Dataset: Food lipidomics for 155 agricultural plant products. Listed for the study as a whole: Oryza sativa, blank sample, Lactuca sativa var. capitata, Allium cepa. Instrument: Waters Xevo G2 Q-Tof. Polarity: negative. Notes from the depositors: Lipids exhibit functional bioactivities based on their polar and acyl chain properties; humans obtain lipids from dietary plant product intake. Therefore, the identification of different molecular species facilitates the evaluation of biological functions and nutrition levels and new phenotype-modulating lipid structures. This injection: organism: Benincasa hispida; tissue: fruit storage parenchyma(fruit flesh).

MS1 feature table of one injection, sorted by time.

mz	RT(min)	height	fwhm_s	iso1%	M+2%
261.889	10.31	2.2e2	3	-	-
136.053	10.31	1.6e2	2	-	-
144.881	10.31	4.8e2	2	-	-
182.838	10.31	2.4e2	4	-	-
187.944	10.32	2.1e2	2	-	-
110.039	10.32	1.9e2	2	-	-
324.711	10.32	2.0e2	2	-	-
669.452	10.33	3.2e2	6	49	-
121.044	10.33	1.6e2	3	-	-
257.821	10.33	2.2e2	6	-	-
299.197	10.34	3.1e2	2	-	-
101.934	10.34	2.0e2	2	-	-
106.047	10.35	2.2e2	1	-	-
119.945	10.35	1.7e2	2	-	-
123.055	10.35	3.0e2	6	-	-
107.023	10.35	2.5e2	3	-	-
693.470	10.35	2.4e2	2	-	-
112.997	10.36	1.8e2	2	-	-
320.716	10.36	4.1e2	4	-	-
142.884	10.37	4.4e2	9	-	-
671.471	10.37	3.4e2	2	-	-
669.462	10.37	2.8e2	3	-	-
430.630	10.37	1.7e2	2	-	-
243.901	10.39	4.0e2	4	-	-
156.898	10.39	2.0e2	2	-	-
139.009	10.39	2.0e2	6	-	-
150.071	10.39	1.9e2	4	-	-
322.714	10.39	4.8e2	2	-	-
187.944	10.40	1.7e2	3	-	-
195.814	10.41	4.9e2	6	-	-
199.804	10.41	5.0e2	1	-	-
197.813	10.41	4.8e2	3	-	-
148.053	10.41	2.6e2	2	-	-
137.033	10.42	2.2e2	1	-	-
672.466	10.42	2.1e2	2	-	-
146.964	10.43	4.3e2	5	-	-
195.817	10.43	4.2e2	2	-	-
139.052	10.43	1.9e2	2	-	-
127.046	10.43	2.9e2	2	-	-
180.859	10.44	2.4e2	1	-	-
142.882	10.44	2.3e2	2	-	-
134.038	10.44	2.5e2	4	-	-
243.903	10.45	2.9e2	3	-	-
255.826	10.45	4.4e2	3	-	-
221.843	10.47	4.0e2	6	-	-
243.899	10.47	2.4e2	2	-	-
107.025	10.48	2.0e2	3	-	-
322.715	10.48	3.0e2	3	-	-
137.033	10.48	1.9e2	2	-	-
127.056	10.48	1.8e2	2	-	-
195.814	10.49	5.2e2	2	-	-
693.451	10.49	3.2e2	4	-	-
732.446	10.49	1.6e2	3	-	-
130.046	10.49	2.0e2	3	-	-
255.825	10.51	2.9e2	2	-	-
157.926	10.51	2.3e2	3	-	-
107.023	10.51	3.0e2	2	-	-
671.469	10.52	5.6e2	5	39	-
127.050	10.52	4.0e2	1	-	-
142.883	10.52	3.4e2	4	-	-
485.288	10.52	1.6e2	2	-	-
110.034	10.52	1.9e2	3	-	-
754.426	10.52	1.6e2	1	-	-
144.879	10.53	3.1e2	3	-	-
318.717	10.53	3.1e2	2	-	-
693.438	10.53	2.4e2	1	-	-
180.862	10.53	1.8e2	3	-	-
492.113	10.53	1.7e2	2	-	-
148.052	10.53	1.6e2	4	-	-
124.051	10.54	1.6e2	3	-	-
187.942	10.54	2.4e2	2	-	-
162.894	10.55	2.3e2	2	-	-
669.466	10.55	2.0e2	2	-	-
144.882	10.56	4.4e2	2	-	-
693.451	10.56	2.8e2	2	-	-
195.812	10.56	4.3e2	10	-	-
125.037	10.56	2.1e2	1	-	-
112.998	10.56	2.1e2	2	-	-
243.901	10.57	2.4e2	2	-	-
119.950	10.57	2.0e2	2	-	-
121.035	10.57	2.2e2	2	-	-
110.041	10.57	2.1e2	2	-	-
123.058	10.58	2.4e2	3	-	-
219.841	10.58	3.3e2	1	-	-
127.050	10.58	2.0e2	3	-	-
695.483	10.60	2.5e2	3	-	-
162.839	10.60	1.8e2	1	-	-
322.715	10.61	5.4e2	1	-	-
695.469	10.61	3.2e2	2	-	-
182.840	10.61	2.0e2	2	-	-
485.277	10.61	2.1e2	2	-	-
318.720	10.61	1.9e2	3	-	-
134.036	10.61	1.7e2	4	-	-
320.718	10.62	4.5e2	8	-	-
693.453	10.62	3.3e2	3	-	-
673.476	10.62	2.3e2	2	-	-
177.858	10.63	3.7e2	1	-	-
299.202	10.63	5.3e2	3	-	-
322.718	10.63	3.7e2	3	-	-
142.883	10.63	3.6e2	6	-	-
669.445	10.63	4.8e2	2	-	-
199.803	10.63	3.0e2	3	-	-
137.034	10.63	2.0e2	2	-	-
119.947	10.64	2.6e2	2	-	-
219.842	10.64	3.5e2	3	-	-
199.805	10.64	3.2e2	2	-	-
146.964	10.64	3.1e2	2	-	-
136.052	10.64	2.1e2	5	-	-
197.804	10.65	4.4e2	2	-	-
146.967	10.65	5.6e2	6	-	-
187.944	10.66	2.4e2	4	-	-
110.038	10.66	2.7e2	1	-	-
319.232	10.66	2.2e2	2	-	-
182.837	10.66	1.8e2	2	-	-
204.938	10.66	1.7e2	3	-	-
231.933	10.66	1.7e2	2	-	-
148.050	10.66	2.7e2	2	-	-
673.484	10.67	2.9e2	2	-	-
299.203	10.67	4.1e2	2	-	-
124.051	10.67	2.2e2	4	-	-
157.931	10.68	2.3e2	2	-	-
144.883	10.68	4.5e2	4	-	-
187.941	10.69	4.7e2	2	-	-
324.716	10.69	2.8e2	4	-	-
672.469	10.70	3.8e2	7	-	-
243.902	10.70	3.2e2	3	-	-
106.041	10.70	2.8e2	2	-	-
320.720	10.70	3.7e2	5	-	-
693.444	10.71	2.6e2	4	-	-
201.960	10.71	1.7e2	3	-	-
159.978	10.71	1.6e2	4	-	-
669.450	10.71	2.7e2	2	-	-
671.463	10.72	5.0e2	4	-	-
696.467	10.72	2.1e2	2	-	-
199.809	10.72	2.1e2	1	-	-
240.872	10.72	2.0e2	2	-	-
322.729	10.72	2.0e2	2	-	-
219.848	10.73	3.3e2	4	-	-
756.453	10.73	2.7e2	1	-	-
187.943	10.73	2.7e2	1	-	-
265.143	10.73	2.3e2	1	-	-
162.894	10.74	3.0e2	4	-	-
134.038	10.74	2.5e2	2	-	-
106.037	10.74	2.1e2	2	-	-
299.201	10.74	5.3e2	3	-	-
150.061	10.74	1.8e2	2	-	-
180.860	10.76	2.1e2	3	-	-
130.993	10.77	2.0e2	3	-	-
221.843	10.77	3.6e2	2	-	-
182.837	10.77	1.7e2	2	-	-
299.204	10.78	5.0e2	3	-	-
322.719	10.78	4.0e2	2	-	-
127.051	10.78	1.8e2	5	-	-
756.435	10.79	2.0e2	1	-	-
187.941	10.79	2.3e2	7	-	-
672.480	10.80	1.6e2	4	-	-
693.458	10.81	2.7e2	3	-	-
221.850	10.81	2.1e2	2	-	-
142.884	10.81	3.9e2	6	-	-
130.994	10.81	2.4e2	2	-	-
177.858	10.81	1.7e2	2	-	-
137.034	10.82	2.8e2	2	-	-
693.444	10.82	2.5e2	4	-	-
146.875	10.82	1.7e2	2	-	-
221.840	10.82	3.2e2	2	-	-
324.714	10.82	2.3e2	3	-	-
144.877	10.82	1.6e2	2	-	-
130.039	10.83	2.1e2	3	-	-
123.055	10.83	2.1e2	3	-	-
197.809	10.84	5.4e2	6	-	-
136.052	10.84	2.6e2	3	-	-
148.054	10.84	2.2e2	3	-	-
257.818	10.84	1.9e2	2	-	-
255.824	10.85	3.5e2	2	-	-
137.011	10.85	1.7e2	2	-	-
160.843	10.85	1.8e2	2	-	-
199.806	10.86	2.5e2	10	-	-
195.808	10.86	4.8e2	5	-	-
146.965	10.87	4.4e2	9	-	-
322.716	10.87	4.0e2	3	-	-
669.453	10.87	3.3e2	4	-	-
243.898	10.87	2.9e2	3	-	-
324.711	10.88	2.0e2	3	-	-
219.841	10.90	2.8e2	3	-	-
107.024	10.90	1.8e2	1	-	-
299.201	10.90	4.7e2	7	-	-
124.050	10.90	1.9e2	3	-	-
322.713	10.91	3.6e2	4	-	-
106.041	10.91	2.5e2	2	-	-
693.446	10.91	3.0e2	5	-	-
159.977	10.91	2.4e2	2	-	-
134.895	10.91	1.9e2	3	-	-
123.057	10.91	1.8e2	2	-	-
286.754	10.91	1.7e2	3	-	-
238.871	10.91	1.7e2	2	-	-
144.879	10.92	3.9e2	2	-	-
320.717	10.93	3.3e2	3	-	-
216.876	10.93	2.0e2	4	-	-
195.805	10.93	1.8e2	2	-	-
672.457	10.93	2.5e2	2	-	-
